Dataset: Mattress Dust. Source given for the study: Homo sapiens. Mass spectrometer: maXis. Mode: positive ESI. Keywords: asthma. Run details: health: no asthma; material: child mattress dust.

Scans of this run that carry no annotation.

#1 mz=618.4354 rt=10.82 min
|M/Z|intensity|
|-----|-----|
|133.087|45|
|144.078|51|
|166.089|55|
|177.111|41|
|188.103|47|
|210.119|39|
|221.138|48|
|377.217|32|
|615.443|98|
|616.448|100|

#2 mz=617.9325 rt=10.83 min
|M/Z|intensity|
|-----|-----|
|117.091|20|
|133.086|77|
|144.075|54|
|155.097|20|
|177.112|55|
|221.139|26|
|331.175|23|
|333.188|31|
|377.215|21|
|615.441|100|

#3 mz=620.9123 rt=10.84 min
|M/Z|intensity|
|-----|-----|
|133.087|10|
|144.077|9|
|166.090|6|
|177.113|8|
|188.102|4|
|283.266|5|
|297.277|6|
|377.217|8|
|620.911|100|

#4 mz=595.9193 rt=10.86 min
|M/Z|intensity|
|-----|-----|
|133.086|60|
|144.076|52|
|166.088|67|
|177.111|100|
|210.115|66|
|221.133|58|
|377.214|95|
|471.330|47|

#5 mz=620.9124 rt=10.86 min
|M/Z|intensity|
|-----|-----|
|144.077|8|
|210.116|6|
|283.256|5|
|620.911|100|

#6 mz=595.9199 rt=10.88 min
|M/Z|intensity|
|-----|-----|
|133.088|100|
|144.076|53|
|166.090|48|
|177.112|47|
|232.131|27|
|333.186|32|
|377.215|24|
|421.240|40|

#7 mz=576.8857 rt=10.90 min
|M/Z|intensity|
|-----|-----|
|133.085|12|
|144.075|9|
|166.088|9|
|177.111|8|
|289.164|8|
|576.883|100|

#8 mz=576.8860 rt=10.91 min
|M/Z|intensity|
|-----|-----|
|133.086|10|
|144.078|8|
|166.094|7|
|177.115|7|
|333.189|6|
|569.313|9|
|576.886|100|

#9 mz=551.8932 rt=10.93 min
|M/Z|intensity|
|-----|-----|
|133.086|100|
|144.077|64|
|177.114|35|
|210.116|17|
|221.137|28|
|333.190|29|
|377.211|24|
|421.240|16|
|525.290|17|

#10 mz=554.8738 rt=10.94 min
|M/Z|intensity|
|-----|-----|
|133.084|14|
|144.076|19|
|554.874|100|

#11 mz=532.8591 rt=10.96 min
|M/Z|intensity|
|-----|-----|
|133.089|17|
|525.292|11|
|532.858|100|

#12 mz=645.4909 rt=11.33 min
|M/Z|intensity|
|-----|-----|
|643.476|3|
|645.488|100|

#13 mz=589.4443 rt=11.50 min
|M/Z|intensity|
|-----|-----|
|127.039|5|
|589.443|100|
